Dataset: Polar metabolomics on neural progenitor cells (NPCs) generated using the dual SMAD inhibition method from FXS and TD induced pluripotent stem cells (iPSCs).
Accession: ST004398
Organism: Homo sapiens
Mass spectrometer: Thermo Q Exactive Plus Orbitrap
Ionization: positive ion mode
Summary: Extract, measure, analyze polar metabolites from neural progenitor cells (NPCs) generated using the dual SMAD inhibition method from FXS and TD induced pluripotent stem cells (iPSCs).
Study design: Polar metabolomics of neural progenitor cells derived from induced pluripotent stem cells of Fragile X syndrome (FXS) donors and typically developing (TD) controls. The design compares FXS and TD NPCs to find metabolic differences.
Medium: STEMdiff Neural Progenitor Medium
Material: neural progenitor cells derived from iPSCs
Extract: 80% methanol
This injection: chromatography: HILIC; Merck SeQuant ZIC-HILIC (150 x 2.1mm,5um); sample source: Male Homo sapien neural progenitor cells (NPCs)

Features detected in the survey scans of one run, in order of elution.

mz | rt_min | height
245.077 | 10.30 | 1.5e5
653.153 | 10.30 | 1.3e5
120.081 | 10.30 | 1.3e5
88.039 | 10.30 | 1.3e5
187.000 | 10.30 | 1.2e5
368.093 | 10.30 | 7.3e4
475.203 | 10.30 | 6.0e4
451.166 | 10.30 | 6.0e4
140.995 | 10.30 | 5.9e4
208.982 | 10.30 | 5.8e4
126.128 | 10.30 | 5.4e4
185.056 | 10.30 | 5.2e4
307.704 | 10.30 | 4.2e4
349.062 | 10.32 | 2.1e5
447.039 | 10.32 | 2.0e5
267.159 | 10.32 | 6.8e4
135.067 | 10.32 | 6.5e4
153.066 | 10.32 | 5.9e4
243.074 | 10.32 | 5.8e4
181.097 | 10.32 | 5.8e4
176.093 | 10.32 | 5.4e4
284.053 | 10.35 | 8.6e4
225.196 | 10.35 | 5.3e4
139.075 | 10.35 | 4.5e4
156.149 | 10.35 | 4.0e4
206.055 | 10.37 | 1.1e5
469.020 | 10.37 | 5.1e4
236.149 | 10.37 | 4.6e4
251.185 | 10.37 | 4.2e4
207.138 | 10.37 | 3.6e4
436.866 | 10.39 | 9.7e4
87.100 | 10.39 | 8.1e4
215.154 | 10.39 | 7.2e4
170.092 | 10.39 | 7.0e4
81.070 | 10.39 | 6.7e4
244.033 | 10.39 | 5.4e4
200.128 | 10.39 | 4.9e4
290.146 | 10.42 | 1.5e5
399.890 | 10.42 | 5.4e4
134.045 | 10.44 | 1.3e5
313.064 | 10.44 | 9.3e4
456.840 | 10.44 | 6.2e4
214.253 | 10.44 | 5.9e4
439.882 | 10.44 | 5.6e4
484.276 | 10.44 | 5.3e4
190.050 | 10.44 | 4.2e4
188.128 | 10.44 | 3.8e4
98.072 | 10.46 | 5.0e5
336.140 | 10.46 | 4.6e5
291.082 | 10.46 | 2.6e5
300.983 | 10.46 | 2.2e5
828.254 | 10.46 | 1.2e5
183.975 | 10.46 | 6.5e4
185.990 | 10.46 | 6.2e4
373.911 | 10.46 | 5.9e4
281.939 | 10.46 | 5.8e4
182.092 | 10.46 | 5.2e4
299.970 | 10.46 | 5.0e4
440.824 | 10.46 | 4.7e4
186.221 | 10.46 | 4.3e4
401.918 | 10.46 | 4.2e4
192.102 | 10.46 | 3.7e4
283.967 | 10.46 | 3.5e4
395.086 | 10.49 | 3.6e5
380.858 | 10.49 | 1.8e5
220.925 | 10.49 | 1.1e5
358.875 | 10.49 | 9.8e4
316.961 | 10.49 | 5.6e4
382.865 | 10.49 | 5.0e4
106.087 | 10.49 | 4.7e4
109.065 | 10.49 | 4.3e4
99.044 | 10.49 | 4.2e4
316.894 | 10.49 | 3.8e4
175.144 | 10.51 | 1.8e5
300.891 | 10.51 | 1.6e5
290.098 | 10.51 | 1.4e5
379.915 | 10.51 | 1.4e5
621.443 | 10.51 | 1.1e5
402.839 | 10.51 | 5.5e4
259.957 | 10.51 | 5.3e4
336.894 | 10.51 | 4.9e4
240.925 | 10.51 | 4.6e4
186.196 | 10.51 | 4.2e4
220.004 | 10.51 | 4.1e4
236.164 | 10.51 | 3.8e4
170.081 | 10.51 | 3.6e4
340.081 | 10.54 | 3.9e5
709.790 | 10.54 | 2.4e5
709.933 | 10.54 | 2.2e5
710.363 | 10.54 | 1.5e5
362.062 | 10.54 | 7.7e4
365.105 | 10.54 | 5.3e4
710.220 | 10.56 | 1.6e5
828.421 | 10.56 | 6.9e4
158.922 | 10.56 | 6.9e4
458.848 | 10.56 | 6.1e4
303.921 | 10.56 | 5.5e4
226.122 | 10.56 | 4.5e4
319.923 | 10.56 | 4.0e4
242.999 | 10.56 | 3.8e4
